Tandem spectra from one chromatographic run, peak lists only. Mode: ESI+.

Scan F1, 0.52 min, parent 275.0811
<masses>193.0397 275.0777 175.0277 157.0184 257.1506 273.1792 201.0473 168.0696 257.0690 143.1195</masses>
<heights>100 46 43 31 15 13 13 11 10 9</heights>

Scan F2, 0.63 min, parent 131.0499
<masses>103.0555 131.0481 86.0952 88.9796 101.1105 114.0917 110.0279</masses>
<heights>100 41 24 6 6 6 4</heights>

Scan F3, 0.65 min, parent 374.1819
<masses>166.0865 120.0815 209.1023 167.0871 149.0619 191.0918 121.0866 131.0503 210.0558 103.0374</masses>
<heights>100 80 17 10 9 7 5 4 4 3</heights>

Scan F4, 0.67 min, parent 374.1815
<masses>166.0867 120.0817 209.1028 121.0883 103.0396 163.0990 84.0806 167.0939 83.0837 133.0900</masses>
<heights>100 67 15 5 4 4 4 3 3 3</heights>

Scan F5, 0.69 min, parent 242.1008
<masses>242.0981 192.0484 212.0882 127.0506 150.0568 219.0589 158.1085 112.0360 225.0648 152.0696</masses>
<heights>100 16 15 12 12 10 10 9 9 8</heights>

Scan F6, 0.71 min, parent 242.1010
<masses>242.0990 161.0508 171.0862 172.1194 237.1375 220.9793 124.1111 156.0145 105.0712 190.0540</masses>
<heights>100 8 7 7 7 7 6 6 6 6</heights>

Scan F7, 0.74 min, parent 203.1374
<masses>156.1390 157.1409 132.1044 138.1283 100.0759 86.0971</masses>
<heights>100 10 6 4 3 2</heights>

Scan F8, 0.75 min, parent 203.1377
<masses>156.1388 157.1424 132.1035 86.0971 138.1292 100.0762 114.0934</masses>
<heights>100 9 6 3 3 3 3</heights>

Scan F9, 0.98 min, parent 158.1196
<masses>158.1183 146.9618 97.0103 140.1081 140.1216 101.0360 95.0868 126.9428 155.0561 97.0268</masses>
<heights>100 11 10 10 10 10 8 8 8 7</heights>

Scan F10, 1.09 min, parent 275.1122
<masses>275.1108 129.1040 156.1426 215.0530 130.0629 257.1054 157.0592 248.9909 145.0987 107.0746</masses>
<heights>100 12 8 8 8 7 7 7 6 6</heights>

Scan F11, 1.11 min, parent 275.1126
<masses>275.1136 238.0676 230.0562 139.0872 270.8155 273.1434 131.0847 244.0282 186.1295 231.0908</masses>
<heights>100 14 9 9 8 8 8 8 7 7</heights>

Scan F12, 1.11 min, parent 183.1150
<masses>159.9703 141.9593 113.9646 97.9665 131.9743 177.9792 118.9427 125.9604 84.0786 126.0539</masses>
<heights>100 45 33 16 16 13 12 12 11 10</heights>

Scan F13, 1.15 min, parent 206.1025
<masses>188.0710 146.0609 118.0659 144.0799 159.0900 189.0716 132.0795 170.0596 147.0613</masses>
<heights>100 32 12 9 8 8 4 3 3</heights>

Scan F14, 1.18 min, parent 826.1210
<masses>622.0348 205.1003 188.0715 623.0421 146.0618 644.0076 698.8345 197.0915 332.9379 539.9962</masses>
<heights>100 27 16 8 7 7 6 6 5 5</heights>

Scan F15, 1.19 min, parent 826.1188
<masses>622.0298 205.0976 188.0727 623.0340 540.0153 146.0639 455.9851 206.1010 312.9402 393.9662</masses>
<heights>100 44 23 19 8 8 7 7 5 5</heights>

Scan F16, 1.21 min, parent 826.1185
<masses>622.0297 623.0260 205.0986 188.0755 540.0104 205.0586 146.0592 624.0328 206.1042 536.7876</masses>
<heights>100 26 21 17 10 5 4 4 4 4</heights>

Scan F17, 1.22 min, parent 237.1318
<masses>190.1233 119.0735 191.1269 237.1299 172.1136 118.0649 120.0805 87.0693</masses>
<heights>100 16 13 11 8 5 3 2</heights>

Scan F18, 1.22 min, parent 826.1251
<masses>622.0283 205.0979 623.0352 188.0705 146.0604 159.0938 413.9733 558.0193 206.1023 331.9475</masses>
<heights>100 26 18 15 8 5 5 4 4 4</heights>

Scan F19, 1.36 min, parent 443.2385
<masses>188.0727 205.0966 239.1506 206.1005 189.0740 240.1573 248.9699 160.0858 147.0622 142.0649</masses>
<heights>100 99 29 18 17 14 14 14 12 12</heights>

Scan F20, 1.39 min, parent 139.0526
<masses>139.0534 126.0451 113.0356 135.0506 137.0111 100.9551 111.0421 79.0228 91.0529 88.0262</masses>
<heights>100 32 13 8 6 5 5 5 5 5</heights>

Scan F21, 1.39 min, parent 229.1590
<masses>116.0722 229.1559 86.0974 185.1640 133.9831 186.9584 117.0723 85.9872 197.9359 97.9726</masses>
<heights>100 87 53 7 4 4 4 4 4 4</heights>

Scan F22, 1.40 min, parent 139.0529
<masses>139.0525 126.0445 117.9729 117.0436 94.9647 125.9616 116.9695</masses>
<heights>100 44 7 7 6 5 4</heights>

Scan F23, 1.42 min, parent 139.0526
<masses>139.0520 126.0443 137.0110 135.0486 136.0517 104.0352 113.0354 116.9721 100.9876 113.0584</masses>
<heights>100 45 14 12 8 8 7 7 7 6</heights>

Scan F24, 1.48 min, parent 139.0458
<masses>126.0449 95.0492 135.0492 121.0279 113.0396 116.9694 115.9873 119.9915 117.0377 128.0282</masses>
<heights>100 52 41 39 23 21 19 16 16 16</heights>

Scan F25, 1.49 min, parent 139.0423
<masses>126.0467 113.0366 135.0511 121.0291 100.0304 95.0481 100.9911 109.9056 116.9695 129.9951</masses>
<heights>100 49 47 34 33 30 25 21 20 15</heights>

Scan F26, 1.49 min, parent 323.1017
<masses>277.0939 251.0775 163.0256 207.0520 295.1085 225.0669 278.1078 181.0379 282.9868 233.0663</masses>
<heights>100 33 23 20 18 13 12 10 9 9</heights>

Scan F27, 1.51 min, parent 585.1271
<masses>257.0325 239.0244 221.0138 421.0759 403.0649 404.0844 313.0638 422.0933 240.0370 275.0427</masses>
<heights>100 57 36 35 31 29 15 12 11 11</heights>

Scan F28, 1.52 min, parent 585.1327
<masses>239.0241 403.0725 421.0872 221.0133 257.0339 203.0031 284.7964 324.0060 486.0784 404.0712</masses>
<heights>100 67 59 45 39 21 12 11 11 10</heights>

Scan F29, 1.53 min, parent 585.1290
<masses>257.0360 239.0233 403.0718 421.0746 203.0018 422.0829 258.0388 275.0428 221.0067 404.0766</masses>
<heights>100 90 70 35 25 24 23 18 17 17</heights>

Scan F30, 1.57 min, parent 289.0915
<masses>289.0915 231.0879 171.1154 247.1277 267.0177 130.9780 234.0613 182.0830 159.0816 273.1252</masses>
<heights>100 12 8 6 5 5 5 4 4 4</heights>

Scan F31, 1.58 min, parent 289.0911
<masses>289.0916 231.0811 127.0902 229.0517 127.1156 263.0119 247.0504 115.0140 162.1295 120.0793</masses>
<heights>100 9 8 8 8 8 7 7 7 6</heights>

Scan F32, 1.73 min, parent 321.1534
<masses>321.1514 303.1438 159.0304 319.1338 250.1566 304.1456 175.0616 272.0139 296.9691 277.0621</masses>
<heights>100 49 19 19 12 12 10 10 10 9</heights>

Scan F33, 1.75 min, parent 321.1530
<masses>321.1510 303.1429 319.1294 302.1273 159.0275 301.0649 301.8119 83.0634 266.0459 304.1447</masses>
<heights>100 89 33 13 13 10 9 9 8 8</heights>

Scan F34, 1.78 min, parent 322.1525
<masses>303.1420 322.1506 304.1475 159.0308 270.1307 245.1291 199.0150 182.0816 245.0529 208.0108</masses>
<heights>100 20 16 13 7 6 6 6 6 5</heights>

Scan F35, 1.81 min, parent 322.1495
<masses>303.1428 304.1430 322.1535 320.1435 217.1180 245.9939 195.1162 223.0063 171.1352 132.1042</masses>
<heights>100 21 13 6 4 4 4 4 4 4</heights>

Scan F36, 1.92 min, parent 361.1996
<masses>200.1300 343.1810 361.2007 307.1636 308.1741 182.1178 285.1873 325.1459 128.1044 130.0855</masses>
<heights>100 40 30 24 19 18 15 15 15 12</heights>

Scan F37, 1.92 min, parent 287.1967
<masses>142.1224 225.1218 124.1120 229.1657 239.0722 132.0047 227.1997 149.0109 226.0771 143.1255</masses>
<heights>100 9 9 9 9 8 8 8 8 7</heights>

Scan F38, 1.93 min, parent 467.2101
<masses>467.2117 305.1610 287.1544 313.0905 240.0600 277.0260 291.1977 277.9887 284.0627 465.1255</masses>
<heights>100 17 3 3 3 2 2 2 2 2</heights>

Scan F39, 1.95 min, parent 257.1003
<masses>257.1025 89.0587 131.0007 245.0943 165.0774 180.0357 132.0612 149.0585 248.1439 116.0736</masses>
<heights>100 15 11 11 8 8 8 7 7 7</heights>

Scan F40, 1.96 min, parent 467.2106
<masses>467.2083 305.1587 306.1607 465.1311 465.6964 464.2038 173.0005 132.1024 293.1515 401.1185</masses>
<heights>100 16 3 2 2 1 1 1 1 1</heights>

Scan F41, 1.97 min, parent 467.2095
<masses>467.2099 305.1590 306.1622 465.1303 323.1287 130.0535 412.8149 428.0172 138.0622 147.0487</masses>
<heights>100 20 2 1 1 1 1 1 1 1</heights>

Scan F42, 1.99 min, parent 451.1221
<masses>451.1205 449.2508 449.2101 321.1235 331.1750 448.1625 207.0561 176.9995 130.0668 363.1718</masses>
<heights>100 63 24 23 19 16 14 14 13 12</heights>

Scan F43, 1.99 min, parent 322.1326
<masses>320.1373 303.1415 322.1347 223.1021 263.1311 319.1678 171.1447 263.1701 216.1166 297.1644</masses>
<heights>100 31 27 10 10 9 8 8 7 7</heights>

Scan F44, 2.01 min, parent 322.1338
<masses>320.1388 322.1339 303.1378 262.1390 163.0320 198.1237 277.0993 293.1251 191.8766 184.0221</masses>
<heights>100 25 12 7 5 4 4 4 3 3</heights>

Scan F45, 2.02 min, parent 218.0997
<masses>170.0709 161.0651 207.0547 189.0444 122.0421 113.0372 104.0323 84.9605 162.0433 208.0551</masses>
<heights>100 66 58 49 44 33 25 18 15 15</heights>

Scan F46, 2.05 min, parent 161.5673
<masses>139.0533 126.0428 148.0564 135.0494 113.0400 145.0174 104.0322 108.0701 100.9920 115.0332</masses>
<heights>100 59 56 23 23 16 10 10 9 8</heights>

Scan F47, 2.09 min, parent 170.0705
<masses>170.0731 113.0348 146.9986 161.0568 143.0013 84.9628 124.0506 143.0724 110.9772 129.0252</masses>
<heights>100 58 45 31 28 28 28 22 19 16</heights>

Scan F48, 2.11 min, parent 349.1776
<masses>349.1801 121.0654 167.0813 229.1173 347.1639 339.1296 347.1940 161.0541 189.0426 347.2740</masses>
<heights>100 31 19 9 9 9 8 7 7 6</heights>

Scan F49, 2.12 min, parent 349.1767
<masses>349.1767 167.0811 121.0656 347.1649 90.0600 339.1310 235.0464 189.0456 229.1184 142.0584</masses>
<heights>100 24 20 7 7 7 6 6 6 6</heights>

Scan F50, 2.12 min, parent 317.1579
<masses>317.1557 259.1173 277.1299 302.1283 261.1350 135.0875 199.1863 132.1022 303.1268 270.1962</masses>
<heights>100 46 22 16 14 12 12 11 11 10</heights>

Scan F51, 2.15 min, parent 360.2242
<masses>360.2269 86.0965 305.1629 159.0939 341.1811 158.0813 105.0474 215.1452 116.0722 89.0598</masses>
<heights>100 47 41 34 32 30 29 26 25 24</heights>

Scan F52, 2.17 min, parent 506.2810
<masses>327.2012 133.0862 506.2827 349.1840 328.2049 89.0616 177.1101 283.0079 504.1636 323.1716</masses>
<heights>100 21 16 16 12 9 4 3 3 2</heights>

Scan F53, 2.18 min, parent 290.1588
<masses>169.0974 121.0657 290.1573 170.1017 122.0685 129.1023 91.0542 171.1153 120.0862 111.0790</masses>
<heights>100 90 51 16 15 6 5 4 3 2</heights>

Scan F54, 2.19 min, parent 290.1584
<masses>169.0982 121.0659 290.1588 170.1035 129.1020 103.0560 202.0883 87.0678 175.1204 120.0853</masses>
<heights>100 82 46 15 11 4 4 3 3 3</heights>

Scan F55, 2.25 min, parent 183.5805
<masses>161.0658 139.0526 163.0271 148.0567 145.0177 126.0450 181.0391 166.9065 128.1042 162.0670</masses>
<heights>100 35 24 21 17 17 16 6 5 5</heights>

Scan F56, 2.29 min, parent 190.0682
<masses>190.0694 161.0654 126.0445 148.0571 139.0532 145.0224 163.0304 152.0611 147.0401 139.8776</masses>
<heights>100 37 16 15 13 9 5 5 5 3</heights>

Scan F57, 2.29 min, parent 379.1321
<masses>379.1332 377.1422 319.1401 277.0944 233.0697 215.1391 136.0775 207.0527 251.0779 320.1429</masses>
<heights>100 96 20 8 7 6 5 4 4 4</heights>

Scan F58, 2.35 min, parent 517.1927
<masses>437.2349 438.2392 439.2396 432.2788 86.0960 171.0905 440.2380 137.0764 143.0837 161.0464</masses>
<heights>100 27 5 4 3 3 3 3 3 3</heights>

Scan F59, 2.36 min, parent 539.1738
<masses>539.1751 419.2250 420.2340 438.2430 251.1246 239.0865 271.0348 195.0621 437.2426 439.2380</masses>
<heights>100 14 4 3 3 3 3 2 2 2</heights>

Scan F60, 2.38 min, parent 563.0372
<masses>293.0148 561.2247 561.3018 173.0577 217.1013 481.2639 294.0071 271.1402 296.1615 407.6812</masses>
<heights>100 38 15 13 12 12 11 11 11 11</heights>

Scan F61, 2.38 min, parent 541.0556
<masses>271.0328 156.0118 539.1762 272.0374 273.0354 377.1462 157.0172 258.0620 539.2444 419.2217</masses>
<heights>100 59 57 9 8 8 8 6 6 5</heights>

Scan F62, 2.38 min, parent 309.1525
<masses>309.1563 275.0949 225.0755 173.0558 276.0933 280.1213 251.0900 117.0683 151.0395 181.0507</masses>
<heights>100 65 38 23 15 12 11 10 10 9</heights>

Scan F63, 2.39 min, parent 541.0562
<masses>271.0324 156.0128 273.0257 272.0360 157.0151 377.1519 158.0069 108.0468 523.2564 271.9957</masses>
<heights>100 50 11 10 7 4 4 3 3 2</heights>

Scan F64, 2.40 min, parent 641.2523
<masses>371.2279 133.0863 89.0600 372.2310 271.0320 177.1125 156.0119 373.2317 221.1396 283.1761</masses>
<heights>100 25 16 16 14 10 10 4 3 2</heights>

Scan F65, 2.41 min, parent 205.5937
<masses>183.0786 161.0659 139.0523 163.0269 189.0441 148.0588 145.0159 113.0361 126.0428 181.0388</masses>
<heights>100 65 34 22 22 16 13 9 8 7</heights>

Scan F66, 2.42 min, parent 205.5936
<masses>183.0786 161.0657 163.0304 139.0530 148.0580 189.0435 181.0392 145.0170 184.0836 164.0326</masses>
<heights>100 95 28 22 15 12 12 10 5 4</heights>

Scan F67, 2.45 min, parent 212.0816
<masses>212.0820 183.0813 161.0687 163.0295 183.0565 126.0486 174.0759 183.1468 207.0519 117.0371</masses>
<heights>100 24 19 11 6 5 4 4 4 4</heights>

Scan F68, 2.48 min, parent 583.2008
<masses>583.2020 463.2553 481.2727 125.0019 284.0963 483.2601 239.0855 503.2534 149.0894 465.2566</masses>
<heights>100 11 4 4 3 3 3 3 3 3</heights>

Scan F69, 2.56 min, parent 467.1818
<masses>467.1839 465.1953 233.0755 207.0572 195.0592 407.1924 366.1549 251.0742 408.1891 337.0889</masses>
<heights>100 28 4 4 4 3 2 2 2 2</heights>

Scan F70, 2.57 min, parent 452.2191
<masses>452.2186 393.2102 394.2149</masses>
<heights>100 57 12</heights>

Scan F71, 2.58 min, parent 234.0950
<masses>234.0960 183.0790 161.0670 174.0765 147.0398 205.0902 126.0433 207.0522 212.0804 139.0531</masses>
<heights>100 23 21 14 12 12 10 9 8 7</heights>

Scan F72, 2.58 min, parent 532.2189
<masses>473.1435 532.2186 474.1496 275.0951 342.1102 265.0871 237.0923 219.0823 231.0634 297.1094</masses>
<heights>100 93 30 12 7 7 6 6 5 5</heights>

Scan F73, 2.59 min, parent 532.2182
<masses>532.2182 473.1449 474.1498 275.0927 297.1137 342.1103 265.0824 325.1103 475.1535 143.0339</masses>
<heights>100 83 31 13 5 5 4 4 4 3</heights>

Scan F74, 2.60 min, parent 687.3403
<masses>687.3407 525.2899 526.2918 527.2902 684.3862 133.0882 505.3098 504.3083</masses>
<heights>100 14 4 1 1 1 1 1</heights>

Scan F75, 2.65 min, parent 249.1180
<masses>249.1186 227.1046 207.0565 205.0910 163.0293 183.0789 233.0706 161.0675 181.0383 145.0191</masses>
<heights>100 14 8 7 4 4 4 3 3 2</heights>

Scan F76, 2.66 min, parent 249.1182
<masses>249.1186 227.1045 207.0565 205.0915 161.0660 233.0720 183.0774 163.0295 196.0877 139.0527</masses>
<heights>100 13 9 7 5 3 3 3 3 2</heights>

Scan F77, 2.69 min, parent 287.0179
<masses>156.0114 108.0445 287.0183 92.0504 158.0081 285.0227 157.0164 93.0543 109.0468 132.0116</masses>
<heights>100 25 22 21 12 11 8 6 6 6</heights>

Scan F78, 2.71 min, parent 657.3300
<masses>657.3306 525.2844 345.1387 655.3486 383.9486 655.2576 526.3056 655.2968 654.2789 655.7742</masses>
<heights>100 13 4 4 3 3 3 2 2 2</heights>

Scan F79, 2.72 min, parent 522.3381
<masses>503.3066 520.3326 133.0863 89.0600 504.3098 177.1125 271.1313 221.1394 505.3124 522.3383</masses>
<heights>100 83 45 40 23 21 17 8 6 5</heights>

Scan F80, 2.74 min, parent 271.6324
<masses>249.1191 207.0552 251.0818 227.1056 233.0701 161.0643 145.0172 189.0435 163.0283 183.0797</masses>
<heights>100 54 38 35 30 28 20 19 18 15</heights>

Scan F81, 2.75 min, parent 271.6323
<masses>249.1187 251.0811 207.0544 233.0712 161.0657 163.0290 227.1061 205.0914 145.0174 189.0442</masses>
<heights>100 51 47 39 38 31 25 22 19 19</heights>

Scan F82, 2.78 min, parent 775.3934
<masses>775.3926 613.3442 772.4415 771.4487 773.4540 177.1127 772.3964 615.3474 716.2288 773.2765</masses>
<heights>100 18 10 5 4 4 3 3 3 3</heights>

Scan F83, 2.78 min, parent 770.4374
<masses>770.4421 133.0852 591.3547 177.1123 89.0587 131.0708 605.3256 673.3552 613.3488 614.3495</masses>
<heights>100 81 47 39 23 22 20 19 15 15</heights>

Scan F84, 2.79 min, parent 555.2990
<masses>555.2991 553.2478 496.2473 437.2349 495.2425 343.0926 410.3842 227.1802 178.0819 498.2543</masses>
<heights>100 34 3 2 2 1 1 1 1 1</heights>

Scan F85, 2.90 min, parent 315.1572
<masses>315.1581 293.1453 251.0800 207.0558 233.0702 277.0977 196.0876 271.1317 163.0275 218.1015</masses>
<heights>100 13 8 8 5 4 4 3 3 3</heights>

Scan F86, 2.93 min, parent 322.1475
<masses>322.1474 164.0723 181.0655 163.0289 178.9992 160.0493 205.0930 227.1062 221.0692 161.0629</masses>
<heights>100 27 24 24 23 23 23 21 19 19</heights>

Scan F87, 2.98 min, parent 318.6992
<masses>89.0599 133.0863 177.1129 102.0681 80.0550 155.0998 124.0818 146.0936 221.1394 199.1277</masses>
<heights>100 91 40 24 21 21 19 9 8 6</heights>

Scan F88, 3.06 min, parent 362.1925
<masses>362.1915 89.0609 360.1832 359.6839 133.0877 144.0793 188.1043 177.1144 166.0917 351.7132</masses>
<heights>100 5 3 3 2 2 1 1 1 1</heights>

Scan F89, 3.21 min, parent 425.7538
<masses>89.0600 133.0861 417.2399 166.0912 188.1047 177.1137 144.0776 210.1181 221.1382 254.1456</masses>
<heights>100 72 49 39 34 32 23 23 19 15</heights>

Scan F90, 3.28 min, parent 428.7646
<masses>133.0861 89.0606 177.1126 155.0996 221.1355 102.0671 199.1257 146.0982 87.0421 124.0803</masses>
<heights>100 83 52 26 13 13 13 12 12 12</heights>

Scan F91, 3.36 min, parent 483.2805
<masses>89.0599 133.0863 177.1129 188.1045 144.0787 166.0901 481.2624 221.1395 210.1159 155.0986</masses>
<heights>100 87 49 37 29 25 24 23 15 14</heights>

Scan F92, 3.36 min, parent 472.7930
<masses>133.0861 89.0600 177.1127 155.0998 221.1405 199.1259 102.0693 124.0824 80.0550 111.0736</masses>
<heights>100 86 48 24 21 18 16 13 11 9</heights>

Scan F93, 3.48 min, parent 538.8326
<masses>133.0860 89.0595 177.1138 221.1370 155.0985 199.1245 124.0795 243.1551 175.0946 131.0738</masses>
<heights>100 89 66 39 30 25 20 16 12 9</heights>

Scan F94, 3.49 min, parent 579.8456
<masses>571.3342 133.0861 579.8452 89.0602 571.8318 177.1125 568.8548 144.0780 577.8732 188.1049</masses>
<heights>100 97 97 82 45 44 31 27 25 23</heights>

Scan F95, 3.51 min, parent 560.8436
<masses>89.0599 133.0860 177.1131 221.1390 124.0814 243.1533 265.1669 155.0983 102.0665 199.1273</masses>
<heights>100 97 77 28 19 17 15 15 15 15</heights>

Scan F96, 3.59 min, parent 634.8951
<masses>89.0597 133.0851 177.1141 633.3351 634.8911 221.1386 144.0801 166.0917 188.1029 210.1160</masses>
<heights>100 84 64 31 26 24 24 19 17 16</heights>

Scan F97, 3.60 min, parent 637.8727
<masses>133.0849 89.0607 177.1114 221.1404 166.0896 124.0832 144.0785 254.1415 265.1673 210.1183</masses>
<heights>100 78 52 51 21 20 18 16 16 15</heights>

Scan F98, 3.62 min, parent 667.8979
<masses>667.8981 133.0863 89.0594 659.3893 665.4240 177.1130 665.9238 276.1554 657.4053 659.8932</masses>
<heights>100 53 35 26 24 23 22 17 15 14</heights>

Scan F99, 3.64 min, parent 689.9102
<masses>689.9118 133.0862 89.0592 687.4337 687.9341 678.9231 681.9052 681.3934 144.0794 177.1134</masses>
<heights>100 62 48 41 29 26 19 18 14 14</heights>

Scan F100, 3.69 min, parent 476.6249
<masses>89.0600 133.0864 177.1134 124.0811 155.0998 102.0689 80.0545 199.1264 146.0954 221.1375</masses>
<heights>100 85 63 39 32 25 20 18 17 17</heights>

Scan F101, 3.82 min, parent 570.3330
<masses>133.0858 89.0600 177.1116 221.1371 199.1263 265.1658 188.1043 124.0816 144.0774 102.0670</masses>
<heights>100 72 52 43 33 24 22 22 20 20</heights>

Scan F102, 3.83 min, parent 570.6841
<masses>89.0600 133.0860 177.1148 124.0818 166.0919 221.1400 102.0688 199.1279 243.1525 155.1001</masses>
<heights>100 86 51 26 24 23 22 22 16 16</heights>

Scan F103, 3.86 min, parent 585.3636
<masses>133.0864 89.0604 177.1145 199.1256 146.0947 87.0428 243.1525 188.1046 166.0921 124.0821</masses>
<heights>100 69 66 38 22 21 20 19 19 17</heights>

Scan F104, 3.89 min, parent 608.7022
<masses>133.0862 177.1139 89.0605 155.0996 180.1031 221.1385 303.1707 80.0556 199.1275 87.0459</masses>
<heights>100 75 62 55 43 34 27 21 20 18</heights>

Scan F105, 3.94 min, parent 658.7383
<masses>89.0595 133.0854 177.1126 188.1052 613.3320 102.0684 124.0807 117.0928 221.1432 300.2014</masses>
<heights>100 58 42 35 29 27 24 23 22 22</heights>

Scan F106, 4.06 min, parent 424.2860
<masses>424.2863 406.2752 387.2568 351.2354 371.2579 422.2736 407.2835 405.2681 388.2611 165.1293</masses>
<heights>100 15 13 9 9 7 6 6 5 4</heights>

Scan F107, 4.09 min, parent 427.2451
<masses>427.2494 425.2891 424.2871 165.1297 119.0847 425.2196 172.1438 83.0490 385.1388 160.1139</masses>
<heights>100 98 56 20 17 16 16 15 13 12</heights>

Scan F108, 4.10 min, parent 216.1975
<masses>170.1906 216.1974 174.1891 179.0238 125.0980 178.9922 170.1678 164.0079</masses>
<heights>100 51 15 10 8 7 6 5</heights>

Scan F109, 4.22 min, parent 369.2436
<masses>369.2388 243.1405 157.1016 117.0698 333.2234 199.1525 367.2134 209.1302 147.1194 351.2382</masses>
<heights>100 26 25 24 20 20 19 19 16 14</heights>

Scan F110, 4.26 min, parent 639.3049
<masses>639.3025 301.1554 222.1118 206.1201 516.2321 89.0611 133.0881 224.1291 429.1669 431.2012</masses>
<heights>100 61 42 36 31 26 25 22 20 20</heights>

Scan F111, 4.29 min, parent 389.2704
<masses>353.2452 369.2391 351.2292 387.2682 354.2503 243.1411 128.0636 335.2300 227.1408 370.2436</masses>
<heights>100 67 60 51 50 44 39 35 35 33</heights>

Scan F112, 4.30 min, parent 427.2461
<masses>427.2454 213.1658 390.2781 279.1380 354.2485 425.2795 417.7370 199.1486 215.1604 406.7094</masses>
<heights>100 2 2 2 2 2 1 1 1 1</heights>

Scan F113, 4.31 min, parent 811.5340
<masses>407.2788 405.2668 353.2481 369.2438 389.2695 387.2556 243.1380 371.2578 408.2830 307.2427</masses>
<heights>100 66 63 49 39 30 26 26 22 21</heights>

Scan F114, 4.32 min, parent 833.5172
<masses>427.2453 429.2617 428.2492 430.2651 831.5041 833.5143 407.2797 353.2483 389.2719 445.2540</masses>
<heights>100 94 32 28 11 9 9 9 6 5</heights>

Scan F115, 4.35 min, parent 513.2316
<masses>513.2326 454.2050 511.2670 285.1425 393.1928 129.0712 166.0965 497.3251 453.2074 191.1471</masses>
<heights>100 26 20 18 16 16 11 10 10 9</heights>

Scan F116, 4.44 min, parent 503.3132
<masses>503.3188 185.1162 89.0607 203.0436 500.9551 501.2642 353.2417 247.1356 458.3068 331.1965</masses>
<heights>100 16 14 14 13 12 11 10 10 9</heights>

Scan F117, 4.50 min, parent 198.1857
<masses>198.1882 169.1217 158.1590 163.1491 182.1179 95.0628 174.9744 99.0084 81.0688 137.0940</masses>
<heights>100 12 11 11 11 10 10 9 8 7</heights>

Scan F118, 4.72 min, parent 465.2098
<masses>465.2098 119.0896 147.1173 405.1924 409.2128 265.1785 345.1666 346.1643 403.2520 463.2205</masses>
<heights>100 11 9 8 7 7 6 6 5 5</heights>

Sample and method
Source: Homo sapiens
MS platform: maXis
Study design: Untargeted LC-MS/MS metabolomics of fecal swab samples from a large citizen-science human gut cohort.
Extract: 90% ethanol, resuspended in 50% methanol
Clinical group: healthy
Material: feces
Study: AmericanGut3K dataset
MassIVE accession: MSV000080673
